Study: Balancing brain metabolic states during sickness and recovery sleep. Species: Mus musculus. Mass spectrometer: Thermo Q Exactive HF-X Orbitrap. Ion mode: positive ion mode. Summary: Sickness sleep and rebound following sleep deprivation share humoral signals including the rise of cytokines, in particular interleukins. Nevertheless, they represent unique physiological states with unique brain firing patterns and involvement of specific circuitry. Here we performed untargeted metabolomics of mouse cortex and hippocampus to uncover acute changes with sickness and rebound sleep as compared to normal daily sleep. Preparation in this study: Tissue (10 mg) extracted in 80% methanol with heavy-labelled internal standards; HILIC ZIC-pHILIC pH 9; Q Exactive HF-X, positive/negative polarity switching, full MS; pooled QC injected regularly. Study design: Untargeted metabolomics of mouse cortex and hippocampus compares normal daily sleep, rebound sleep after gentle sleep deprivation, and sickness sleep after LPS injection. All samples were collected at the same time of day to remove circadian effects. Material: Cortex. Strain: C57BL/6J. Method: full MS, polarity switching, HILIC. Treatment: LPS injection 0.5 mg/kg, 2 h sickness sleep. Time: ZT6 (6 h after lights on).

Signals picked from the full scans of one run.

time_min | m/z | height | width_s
21.43 | 123.0665 | 2.9e5 | 11
21.43 | 136.0869 | 2.8e5 | 5
21.43 | 138.0662 | 2.7e5 | 8
21.45 | 84.0808 | 2.9e5 | 6
21.49 | 194.0845 | 1.6e6 | 25
21.60 | 85.0760 | 1.5e6 | 5
21.60 | 103.0865 | 4.0e5 | 8
21.60 | 76.0392 | 2.9e5 | 9
21.64 | 239.1388 | 4.8e6 | 7
21.81 | 85.0760 | 1.0e6 | 5
21.81 | 103.0866 | 3.0e5 | 5
21.87 | 194.0845 | 1.8e6 | 19
21.93 | 104.0705 | 2.5e6 | 52
21.97 | 85.0760 | 1.1e6 | 7
22.12 | 194.0845 | 1.8e6 | 15
22.20 | 239.1388 | 4.8e6 | 15
22.20 | 104.0705 | 2.7e6 | 16
22.22 | 194.0846 | 2.0e6 | 10
22.22 | 98.0713 | 1.2e6 | 6
22.22 | 112.0869 | 8.6e5 | 6
22.22 | 110.0713 | 6.0e5 | 10
22.25 | 85.0760 | 1.4e6 | 6
22.31 | 122.0713 | 5.3e5 | 5
22.31 | 97.0760 | 4.1e5 | 10
22.31 | 136.0869 | 2.8e5 | 9
22.33 | 239.1388 | 4.6e6 | 9
22.39 | 194.0845 | 2.1e6 | 6
22.39 | 85.0760 | 1.0e6 | 5
22.39 | 128.0818 | 2.7e5 | 9
22.44 | 104.1069 | 6.3e5 | 5
22.46 | 85.0760 | 1.8e6 | 5
22.48 | 194.0845 | 2.2e6 | 10
22.48 | 212.0984 | 2.7e5 | 7
22.69 | 132.1019 | 1.0e6 | 5
22.85 | 98.0712 | 4.8e6 | 5
22.85 | 140.0818 | 2.8e6 | 5
22.85 | 101.0709 | 2.5e6 | 5
22.85 | 112.0869 | 2.3e6 | 5
22.85 | 137.0822 | 1.9e6 | 6
22.85 | 179.0927 | 1.7e6 | 7
22.85 | 110.0712 | 1.5e6 | 6
22.85 | 166.0974 | 1.5e6 | 337
22.85 | 73.0760 | 1.5e6 | 5
22.85 | 122.0712 | 1.4e6 | 5
22.85 | 84.0556 | 1.4e6 | 5
22.85 | 113.0709 | 1.3e6 | 5
22.85 | 152.0818 | 1.2e6 | 5
22.85 | 123.0665 | 1.1e6 | 6
22.85 | 151.0979 | 1.0e6 | 7
22.85 | 165.0770 | 1.0e6 | 5
22.85 | 136.0869 | 9.8e5 | 5
22.85 | 154.0975 | 9.5e5 | 7
22.85 | 167.0927 | 9.5e5 | 5
22.85 | 149.0822 | 9.3e5 | 7
22.85 | 155.0927 | 9.1e5 | 6
22.85 | 97.0760 | 9.0e5 | 6
22.85 | 156.0767 | 8.9e5 | 6
22.85 | 138.0662 | 8.3e5 | 5
22.85 | 95.0603 | 8.1e5 | 5
22.85 | 163.0977 | 7.4e5 | 6
22.85 | 117.0658 | 7.1e5 | 5
22.85 | 128.0818 | 6.9e5 | 5
22.85 | 102.0661 | 6.8e5 | 5
22.85 | 126.0661 | 6.7e5 | 5
22.85 | 206.1034 | 6.4e5 | 10
22.85 | 125.0821 | 6.2e5 | 5
22.85 | 176.0930 | 5.6e5 | 7
22.85 | 202.1082 | 5.2e5 | 7
22.85 | 209.1032 | 5.1e5 | 5
22.85 | 127.0866 | 4.5e5 | 5
22.85 | 111.0552 | 4.4e5 | 5
22.85 | 87.0553 | 4.4e5 | 5
22.85 | 178.1086 | 4.3e5 | 7
22.85 | 89.0709 | 4.2e5 | 5
22.85 | 131.0814 | 4.1e5 | 6
22.85 | 142.0611 | 4.0e5 | 7
22.85 | 108.0556 | 3.9e5 | 5
22.85 | 192.0881 | 3.9e5 | 6
22.85 | 130.0975 | 3.7e5 | 5
22.85 | 184.1080 | 3.7e5 | 6
22.85 | 143.0815 | 3.6e5 | 7
22.85 | 129.0657 | 3.4e5 | 5
22.85 | 100.0505 | 3.2e5 | 6
22.85 | 100.0392 | 3.2e5 | 5
22.85 | 150.0661 | 3.2e5 | 5
22.85 | 141.0658 | 2.9e5 | 8
22.85 | 204.1237 | 2.8e5 | 5
22.85 | 148.0869 | 2.8e5 | 9
22.86 | 85.0760 | 1.2e6 | 7
22.86 | 99.0552 | 6.9e5 | 9
22.92 | 104.0705 | 3.3e6 | 40
22.92 | 194.0845 | 2.5e6 | 22
22.94 | 239.1388 | 4.9e6 | 10
22.96 | 124.0968 | 1.5e6 | 7
23.00 | 194.0845 | 2.5e6 | 6
23.00 | 136.0215 | 1.2e6 | 214
23.00 | 85.0760 | 8.9e5 | 5
23.04 | 132.1018 | 1.3e6 | 54
23.09 | 85.0759 | 1.5e6 | 5
23.17 | 110.0712 | 4.6e5 | 5
23.25 | 239.1388 | 4.5e6 | 19
23.25 | 104.0705 | 3.4e6 | 16
23.25 | 194.0845 | 2.7e6 | 16
23.30 | 130.1590 | 1.7e6 | 111
23.32 | 85.0760 | 5.3e5 | 5
23.46 | 239.1388 | 4.8e6 | 34
23.51 | 98.0712 | 1.5e6 | 5
23.51 | 112.0868 | 8.0e5 | 5
23.51 | 110.0712 | 6.6e5 | 5
23.51 | 122.0712 | 5.3e5 | 5
23.51 | 140.0818 | 5.2e5 | 5
23.51 | 85.0760 | 4.9e5 | 5
23.51 | 97.0760 | 4.8e5 | 5
23.51 | 137.0821 | 3.9e5 | 5
23.51 | 136.0869 | 3.3e5 | 5
23.51 | 179.0926 | 3.0e5 | 6
23.65 | 212.0985 | 3.3e5 | 6
23.67 | 194.0845 | 3.0e6 | 24
23.80 | 98.0712 | 1.1e6 | 7
23.80 | 112.0869 | 7.9e5 | 5
23.80 | 110.0712 | 5.4e5 | 8
23.80 | 126.1025 | 4.4e5 | 8
23.80 | 122.0712 | 4.4e5 | 7
23.80 | 97.0760 | 4.2e5 | 5
23.80 | 151.0979 | 3.4e5 | 6
23.80 | 111.0916 | 2.9e5 | 6
23.80 | 136.0869 | 2.8e5 | 5
23.82 | 171.1127 | 4.2e6 | 68
23.86 | 85.0760 | 1.2e6 | 7
23.86 | 103.0865 | 3.1e5 | 8
23.97 | 239.1387 | 4.8e6 | 18
23.99 | 194.0844 | 3.2e6 | 10
24.05 | 104.0705 | 3.8e6 | 42
24.07 | 98.0711 | 5.0e6 | 5
24.07 | 125.0709 | 3.7e6 | 258
24.07 | 140.0817 | 3.6e6 | 5
24.07 | 101.0708 | 2.8e6 | 5
24.07 | 113.0708 | 2.3e6 | 5
24.07 | 84.0555 | 2.1e6 | 5
24.07 | 114.0662 | 2.1e6 | 57
24.07 | 112.0868 | 2.1e6 | 5
24.07 | 137.0820 | 1.9e6 | 6
24.07 | 110.0711 | 1.8e6 | 5
24.07 | 85.0759 | 1.7e6 | 5
24.07 | 73.0759 | 1.6e6 | 5
24.07 | 122.0711 | 1.5e6 | 5
24.07 | 97.0759 | 1.4e6 | 5
24.07 | 152.0817 | 1.3e6 | 5
24.07 | 136.0868 | 1.2e6 | 5
24.07 | 99.0551 | 1.1e6 | 5
24.07 | 154.0973 | 1.1e6 | 7
24.07 | 151.0971 | 1.1e6 | 5
24.07 | 163.0976 | 8.8e5 | 7
24.07 | 87.0552 | 8.7e5 | 5
24.07 | 149.0821 | 8.7e5 | 6
24.07 | 167.0925 | 8.6e5 | 9
24.07 | 138.0661 | 8.6e5 | 5
24.07 | 95.0602 | 8.5e5 | 5
24.07 | 125.0820 | 8.4e5 | 6
24.07 | 126.0660 | 8.2e5 | 5
24.07 | 155.0925 | 8.2e5 | 7
24.07 | 117.0657 | 7.7e5 | 5
24.07 | 127.0864 | 7.2e5 | 5
24.07 | 89.0708 | 5.5e5 | 5
24.07 | 176.0925 | 5.2e5 | 7
24.07 | 102.0661 | 5.1e5 | 5
24.07 | 209.1031 | 4.1e5 | 5
24.07 | 111.0551 | 4.1e5 | 5
24.07 | 108.0555 | 4.1e5 | 7
24.07 | 129.0657 | 3.9e5 | 5
24.07 | 143.0814 | 3.6e5 | 7
24.07 | 184.1078 | 3.4e5 | 7
24.07 | 100.0392 | 3.3e5 | 7
24.07 | 100.0504 | 3.3e5 | 7
24.07 | 192.0880 | 3.2e5 | 5
24.07 | 148.0868 | 3.1e5 | 5
24.11 | 118.0861 | 2.4e6 | 47
24.14 | 171.1127 | 4.4e6 | 15
24.24 | 85.0760 | 1.6e6 | 6
24.24 | 103.0866 | 3.7e5 | 8
24.26 | 118.0862 | 2.7e6 | 9
24.34 | 179.0927 | 4.2e5 | 7
24.35 | 98.0712 | 1.8e6 | 5
24.35 | 114.0662 | 1.7e6 | 63
24.35 | 112.0868 | 1.3e6 | 5
24.35 | 110.0712 | 1.0e6 | 5
24.35 | 140.0818 | 8.1e5 | 8
24.35 | 122.0712 | 7.5e5 | 5
24.35 | 137.0821 | 7.0e5 | 5
24.35 | 84.0556 | 6.7e5 | 14
24.35 | 97.0759 | 6.6e5 | 5
24.35 | 151.0979 | 6.0e5 | 6
24.35 | 126.1025 | 5.6e5 | 14
24.35 | 136.0869 | 4.8e5 | 5
24.35 | 149.0821 | 3.7e5 | 8
24.35 | 163.0978 | 3.6e5 | 5
24.35 | 123.0665 | 3.6e5 | 9
24.35 | 138.0661 | 3.2e5 | 10
24.35 | 126.0661 | 3.2e5 | 13
24.35 | 109.0759 | 3.0e5 | 6
